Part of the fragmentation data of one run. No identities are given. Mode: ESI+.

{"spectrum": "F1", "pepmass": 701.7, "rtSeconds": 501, "msms": [[457.4, 1], [458.5, 1], [591.7, 1], [592.6, 1], [657.7, 2], [658.7, 2], [683.6, 10], [684.7, 9], [701.7, 100]]}

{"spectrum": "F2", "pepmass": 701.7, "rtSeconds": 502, "msms": [[457.5, 1], [493.5, 1], [591.7, 1], [657.7, 2], [658.7, 1], [683.6, 12], [684.7, 5], [701.6, 100]]}

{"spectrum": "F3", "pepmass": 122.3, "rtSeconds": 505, "msms": [[78.8, 2], [80.9, 3], [101.9, 100], [104.9, 4], [110.2, 13], [110.8, 15]]}

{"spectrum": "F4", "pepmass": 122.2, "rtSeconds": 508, "msms": [[78.9, 5], [80.8, 13], [101.8, 100], [104.8, 8], [110.1, 17], [110.9, 12]]}

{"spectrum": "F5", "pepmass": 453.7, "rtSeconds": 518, "msms": [[210.1, 8], [227.2, 3], [331.5, 2], [337.2, 8], [340.5, 14], [381.0, 4], [389.9, 17], [390.7, 9], [435.6, 5], [444.6, 100], [445.5, 9]]}

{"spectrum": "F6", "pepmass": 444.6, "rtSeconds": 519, "msms": [[182.2, 2], [209.1, 8], [210.1, 15], [226.3, 14], [227.1, 4], [228.2, 3], [322.4, 6], [325.3, 2], [326.4, 4], [331.6, 18], [336.3, 19], [337.3, 13], [339.8, 3], [340.9, 5], [381.1, 23], [385.9, 4], [394.9, 27], [395.7, 9], [435.6, 100], [436.6, 8]]}

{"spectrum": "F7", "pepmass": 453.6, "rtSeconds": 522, "msms": [[210.1, 7], [227.1, 3], [277.0, 3], [337.3, 8], [340.3, 10], [381.0, 4], [390.1, 22], [435.5, 4], [436.3, 3], [444.6, 100], [445.5, 8]]}

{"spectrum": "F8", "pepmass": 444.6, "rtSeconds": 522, "msms": [[209.2, 8], [210.2, 14], [226.1, 8], [227.2, 4], [228.2, 3], [326.4, 3], [331.5, 27], [332.5, 2], [336.3, 16], [337.3, 9], [340.1, 3], [381.2, 17], [382.0, 7], [386.0, 3], [395.0, 24], [395.9, 4], [435.6, 100], [436.6, 11]]}

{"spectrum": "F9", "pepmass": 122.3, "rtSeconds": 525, "msms": [[78.9, 4], [80.9, 8], [101.3, 12], [101.9, 100], [104.9, 6], [110.0, 10], [110.7, 23]]}

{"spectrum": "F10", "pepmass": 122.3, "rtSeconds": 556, "msms": [[78.9, 6], [80.8, 7], [101.3, 8], [101.9, 100], [104.8, 6], [110.1, 11], [110.8, 20]]}

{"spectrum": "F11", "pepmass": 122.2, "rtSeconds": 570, "msms": [[78.8, 7], [80.8, 16], [100.9, 12], [101.9, 100], [104.9, 14], [109.8, 18], [110.7, 23]]}

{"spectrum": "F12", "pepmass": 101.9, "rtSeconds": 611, "msms": [[81.4, 69], [90.2, 100], [99.1, 11]]}

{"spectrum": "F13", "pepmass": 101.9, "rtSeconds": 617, "msms": [[81.4, 81], [90.3, 100], [99.2, 12]]}

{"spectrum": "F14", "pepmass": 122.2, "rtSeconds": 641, "msms": [[78.9, 6], [80.9, 8], [100.9, 3], [101.9, 100], [104.9, 9], [110.1, 13], [110.8, 15]]}

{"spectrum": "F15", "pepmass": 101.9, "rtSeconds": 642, "msms": [[81.3, 70], [90.3, 100], [99.2, 10], [101.9, 3]]}

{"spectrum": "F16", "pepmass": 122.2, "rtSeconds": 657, "msms": [[78.9, 5], [80.8, 7], [101.9, 100], [104.9, 5], [110.1, 13], [110.7, 14]]}

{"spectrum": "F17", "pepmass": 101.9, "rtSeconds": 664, "msms": [[81.4, 93], [90.3, 100], [99.2, 10]]}

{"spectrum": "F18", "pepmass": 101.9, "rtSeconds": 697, "msms": [[81.3, 68], [90.3, 100], [99.2, 11]]}

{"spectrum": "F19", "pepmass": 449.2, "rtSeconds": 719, "msms": [[191.1, 8], [203.1, 3], [221.2, 4], [231.2, 9], [249.1, 24], [267.1, 21], [309.1, 100], [327.1, 92], [332.3, 5], [333.2, 2], [371.2, 3], [388.5, 8], [389.3, 18], [431.1, 16]]}

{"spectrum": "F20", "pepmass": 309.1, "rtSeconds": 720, "msms": [[145.0, 5], [161.1, 3], [163.0, 4], [167.1, 2], [173.0, 6], [175.0, 3], [189.0, 3], [191.0, 33], [203.2, 10], [207.2, 2], [209.1, 2], [213.2, 9], [221.2, 9], [231.2, 100], [249.1, 75], [251.1, 8], [267.2, 10], [291.1, 13]]}

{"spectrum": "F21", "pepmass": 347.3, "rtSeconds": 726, "msms": [[279.2, 10], [297.2, 100], [311.3, 7], [315.2, 15], [329.3, 43]]}

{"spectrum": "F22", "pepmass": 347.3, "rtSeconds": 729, "msms": [[279.2, 9], [297.2, 100], [311.2, 6], [315.2, 14], [329.2, 34]]}

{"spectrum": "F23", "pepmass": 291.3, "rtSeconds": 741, "msms": [[117.0, 6], [118.9, 2], [131.0, 5], [145.1, 4], [147.0, 10], [157.0, 5], [159.1, 3], [189.2, 3], [197.1, 4], [199.2, 12], [201.2, 4], [217.1, 26], [219.1, 18], [227.2, 3], [237.2, 8], [255.2, 12], [273.2, 100]]}

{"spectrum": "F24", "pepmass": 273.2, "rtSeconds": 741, "msms": [[104.8, 4], [116.9, 15], [128.9, 6], [131.0, 23], [133.0, 5], [143.0, 11], [145.0, 47], [147.0, 25], [155.1, 5], [157.0, 34], [159.1, 36], [161.1, 9], [163.0, 7], [169.0, 6], [171.0, 27], [173.1, 14], [175.1, 11], [177.0, 4], [181.1, 10], [183.1, 5], [185.1, 13], [187.1, 4], [189.1, 6], [195.1, 17], [199.0, 33], [201.1, 13], [203.1, 5], [207.1, 4], [209.1, 13], [211.1, 11], [213.1, 17], [217.2, 72], [227.2, 21], [237.2, 45], [245.3, 11], [255.2, 100]]}

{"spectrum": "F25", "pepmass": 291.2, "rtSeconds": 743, "msms": [[117.0, 5], [130.9, 4], [143.1, 3], [145.0, 5], [147.0, 7], [157.0, 5], [159.0, 2], [171.1, 4], [189.1, 3], [197.1, 2], [199.1, 11], [201.0, 3], [217.1, 23], [219.1, 15], [227.2, 2], [237.1, 9], [255.2, 11], [273.2, 100]]}

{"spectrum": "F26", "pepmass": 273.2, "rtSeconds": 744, "msms": [[90.9, 4], [105.0, 5], [116.9, 12], [119.0, 4], [129.0, 6], [131.0, 16], [133.0, 6], [135.1, 3], [143.0, 14], [145.0, 40], [147.0, 17], [155.1, 4], [157.0, 24], [158.9, 37], [161.0, 9], [163.0, 5], [169.1, 6], [171.1, 23], [173.1, 11], [175.1, 10], [181.1, 5], [185.1, 14], [189.1, 3], [195.1, 17], [199.1, 18], [201.1, 4], [203.2, 3], [209.1, 5], [211.1, 8], [213.1, 16], [217.2, 29], [227.1, 21], [229.2, 5], [237.2, 46], [245.2, 16], [255.1, 100]]}

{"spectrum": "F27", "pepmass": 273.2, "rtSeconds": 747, "msms": [[90.8, 4], [116.9, 8], [119.0, 9], [120.9, 4], [129.0, 6], [130.9, 24], [132.9, 7], [135.0, 6], [143.0, 19], [145.0, 50], [147.0, 15], [149.0, 4], [155.0, 5], [157.1, 23], [159.0, 40], [161.1, 12], [168.9, 4], [171.1, 28], [173.0, 12], [175.1, 8], [177.1, 4], [181.1, 11], [185.0, 16], [187.1, 5], [189.2, 3], [193.0, 4], [195.2, 13], [199.1, 13], [209.1, 10], [211.0, 11], [213.2, 19], [227.1, 19], [231.1, 3], [237.1, 49], [245.1, 10], [255.2, 100]]}

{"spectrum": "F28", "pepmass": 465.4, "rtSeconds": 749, "msms": [[221.2, 5], [223.1, 3], [277.2, 5], [279.2, 3], [307.2, 2], [337.2, 100], [338.2, 17], [339.2, 47], [340.3, 7], [341.3, 4], [343.3, 6], [349.3, 85], [350.3, 16], [351.3, 19], [352.3, 3], [367.3, 29], [368.2, 6], [377.3, 2], [379.3, 13], [380.4, 4], [381.3, 6], [382.3, 2], [395.3, 5], [405.3, 93], [406.3, 17], [419.2, 3], [447.5, 4], [448.3, 7]]}

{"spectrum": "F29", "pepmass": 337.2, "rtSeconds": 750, "msms": [[221.1, 73], [222.1, 4], [277.2, 100], [278.2, 10], [281.2, 2]]}

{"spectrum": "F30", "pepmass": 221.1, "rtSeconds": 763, "msms": [[80.9, 2], [84.9, 4], [92.8, 3], [94.9, 7], [96.9, 2], [105.0, 5], [106.9, 7], [111.0, 4], [118.9, 9], [121.0, 5], [129.0, 5], [133.0, 5], [134.9, 5], [137.0, 2], [139.0, 3], [143.0, 5], [145.0, 5], [147.0, 3], [159.0, 12], [161.1, 35], [163.0, 5], [175.1, 20], [177.0, 19], [179.1, 41], [185.0, 65], [203.1, 100]]}

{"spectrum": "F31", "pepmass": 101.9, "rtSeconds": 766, "msms": [[81.4, 90], [90.3, 100], [99.1, 10]]}

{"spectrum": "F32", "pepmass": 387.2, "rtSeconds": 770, "msms": [[118.9, 17], [127.0, 32], [137.0, 8], [144.9, 13], [203.1, 6], [214.9, 2], [223.1, 3], [233.0, 24], [245.1, 17], [263.1, 52], [265.1, 31], [281.1, 100], [369.2, 30]]}

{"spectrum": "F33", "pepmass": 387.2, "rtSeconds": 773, "msms": [[119.0, 17], [126.8, 28], [137.0, 8], [144.9, 10], [173.1, 2], [185.1, 3], [203.0, 2], [215.0, 2], [223.0, 2], [233.1, 22], [245.1, 10], [263.1, 50], [265.2, 33], [281.1, 100], [369.3, 25]]}

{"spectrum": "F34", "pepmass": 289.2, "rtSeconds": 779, "msms": [[145.0, 3], [146.9, 2], [159.0, 22], [173.1, 2], [187.1, 2], [197.1, 2], [215.1, 9], [233.2, 8], [243.3, 12], [253.2, 11], [261.2, 2], [271.2, 100]]}

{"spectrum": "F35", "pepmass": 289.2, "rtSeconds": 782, "msms": [[145.0, 3], [147.0, 2], [158.9, 18], [173.0, 4], [215.2, 9], [233.2, 7], [243.2, 12], [253.1, 11], [271.2, 100]]}

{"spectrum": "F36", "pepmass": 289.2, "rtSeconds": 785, "msms": [[145.0, 3], [146.9, 2], [159.0, 18], [161.1, 3], [173.1, 3], [215.1, 6], [233.2, 7], [243.1, 11], [253.3, 11], [261.2, 2], [271.2, 100]]}

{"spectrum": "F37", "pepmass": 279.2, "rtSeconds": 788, "msms": [[80.9, 5], [94.9, 8], [108.9, 4], [121.0, 6], [123.0, 12], [135.1, 3], [137.1, 12], [147.0, 7], [151.0, 10], [161.0, 6], [163.0, 8], [165.0, 21], [169.1, 5], [173.1, 4], [175.2, 3], [177.1, 3], [179.1, 22], [181.1, 6], [183.1, 9], [187.1, 3], [191.2, 4], [195.2, 8], [197.0, 6], [205.1, 3], [209.2, 8], [219.1, 5], [223.2, 7], [243.2, 52], [261.2, 100]]}

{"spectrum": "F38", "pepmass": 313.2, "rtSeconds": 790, "msms": [[209.1, 4], [227.1, 12], [237.2, 3], [241.2, 4], [259.2, 8], [277.2, 73], [295.2, 100]]}

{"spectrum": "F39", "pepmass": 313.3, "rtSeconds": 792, "msms": [[207.2, 2], [209.2, 4], [227.1, 10], [237.2, 2], [241.2, 3], [259.2, 7], [277.2, 70], [295.2, 100]]}

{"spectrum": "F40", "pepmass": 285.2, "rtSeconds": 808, "msms": [[125.0, 2], [139.0, 2], [157.0, 4], [169.0, 2], [171.0, 4], [193.2, 4], [197.1, 3], [217.2, 35], [235.2, 100], [253.2, 73], [267.3, 49]]}

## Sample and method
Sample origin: Celastrus orbiculatus
Instrument: Thermo LTQ
Dataset: 20200424 Celastrace orbiculatus CBNU
Repository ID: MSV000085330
